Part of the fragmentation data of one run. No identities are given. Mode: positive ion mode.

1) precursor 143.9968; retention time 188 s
| m/z | rel. int. |
|---|---|
| 60.9581 | 5 |
| 78.9971 | 5 |
| 79.0181 | 16 |
| 84.9598 | 81 |
| 88.0231 | 6 |
| 97.0076 | 26 |
| 102.0130 | 5 |
| 102.9702 | 18 |
| 120.0236 | 63 |
| 120.9809 | 6 |
| 121.9663 | 11 |
| 122.0192 | 100 |

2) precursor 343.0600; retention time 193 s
| m/z | rel. int. |
|---|---|
| 211.0978 | 100 |
| 212.1051 | 55 |
| 247.0748 | 30 |
| 329.0468 | 98 |
| 343.0620 | 26 |

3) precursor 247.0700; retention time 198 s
| m/z | rel. int. |
|---|---|
| 134.0839 | 5 |
| 140.0576 | 5 |
| 172.0862 | 8 |
| 185.0950 | 5 |
| 191.0687 | 4 |
| 211.0979 | 14 |
| 212.1056 | 100 |
| 213.1092 | 7 |

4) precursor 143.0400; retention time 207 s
| m/z | rel. int. |
|---|---|
| 60.9581 | 9 |
| 78.9972 | 7 |
| 79.0181 | 11 |
| 84.9598 | 42 |
| 88.0231 | 5 |
| 97.0076 | 28 |
| 102.0130 | 6 |
| 102.9703 | 8 |
| 120.0236 | 100 |

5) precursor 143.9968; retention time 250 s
| m/z | rel. int. |
|---|---|
| 60.9581 | 6 |
| 62.9294 | 4 |
| 78.9972 | 6 |
| 79.0180 | 15 |
| 84.9598 | 54 |
| 88.0231 | 9 |
| 97.0076 | 22 |
| 102.9703 | 10 |
| 120.0236 | 44 |
| 121.9661 | 22 |
| 122.0192 | 100 |

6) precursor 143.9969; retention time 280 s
| m/z | rel. int. |
|---|---|
| 56.9652 | 5 |
| 60.9581 | 10 |
| 62.9294 | 7 |
| 70.0128 | 5 |
| 78.9972 | 5 |
| 79.0180 | 49 |
| 84.9598 | 49 |
| 88.0232 | 24 |
| 97.0076 | 20 |
| 102.9703 | 10 |
| 120.0235 | 37 |
| 121.9661 | 40 |
| 122.0192 | 100 |

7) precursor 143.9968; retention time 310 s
| m/z | rel. int. |
|---|---|
| 56.9654 | 9 |
| 60.9581 | 10 |
| 62.9295 | 13 |
| 70.0128 | 13 |
| 79.0181 | 84 |
| 84.9598 | 49 |
| 88.0232 | 46 |
| 97.0076 | 18 |
| 102.9702 | 11 |
| 103.9556 | 7 |
| 120.0237 | 31 |
| 121.9661 | 82 |
| 122.0192 | 100 |

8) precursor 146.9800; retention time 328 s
| m/z | rel. int. |
|---|---|
| 64.9276 | 19 |
| 105.9540 | 11 |
| 122.0192 | 5 |
| 123.9644 | 100 |
| 124.0149 | 21 |
| 146.9801 | 5 |

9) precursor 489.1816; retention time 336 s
| m/z | rel. int. |
|---|---|
| 198.1025 | 100 |
| 199.1064 | 4 |
| 204.0436 | 6 |
| 226.1088 | 10 |
| 303.1476 | 9 |
| 304.1550 | 8 |
| 334.1298 | 11 |
| 489.1814 | 45 |

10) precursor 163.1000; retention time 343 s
| m/z | rel. int. |
|---|---|
| 72.9374 | 7 |
| 82.0138 | 14 |
| 100.0243 | 92 |
| 113.9637 | 24 |
| 116.9662 | 12 |
| 118.0344 | 24 |
| 122.0712 | 7 |
| 131.9744 | 17 |
| 136.0870 | 4 |
| 139.9820 | 20 |
| 140.0299 | 21 |
| 140.9722 | 14 |
| 163.0979 | 100 |

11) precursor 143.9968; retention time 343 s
| m/z | rel. int. |
|---|---|
| 56.9653 | 7 |
| 60.9581 | 11 |
| 62.9295 | 20 |
| 70.0127 | 7 |
| 79.0180 | 54 |
| 84.9598 | 36 |
| 88.0232 | 32 |
| 97.0075 | 13 |
| 102.9702 | 7 |
| 103.9552 | 8 |
| 120.0236 | 18 |
| 120.9648 | 4 |
| 121.9661 | 100 |
| 122.0192 | 77 |

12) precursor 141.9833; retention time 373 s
| m/z | rel. int. |
|---|---|
| 56.9426 | 4 |
| 56.9652 | 16 |
| 58.9611 | 16 |
| 59.9307 | 17 |
| 60.0448 | 5 |
| 60.9580 | 23 |
| 70.0129 | 13 |
| 72.9374 | 17 |
| 75.1000 | 9 |
| 79.0181 | 82 |
| 88.0231 | 39 |
| 90.9477 | 8 |
| 113.9637 | 14 |
| 116.9720 | 5 |
| 118.9673 | 100 |
| 120.0234 | 18 |

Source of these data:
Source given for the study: C57BL/6N
Instrument: Q Exactive
Method: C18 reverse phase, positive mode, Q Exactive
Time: surgery
Material: drinking water
Latitude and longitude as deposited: 42.06 N, 87.67 W
Extract: methanol-water (1:1)
Dataset: ONR Primary - Stool
Keywords: sleep, GNPS, ONR, Stool, Metabolomics
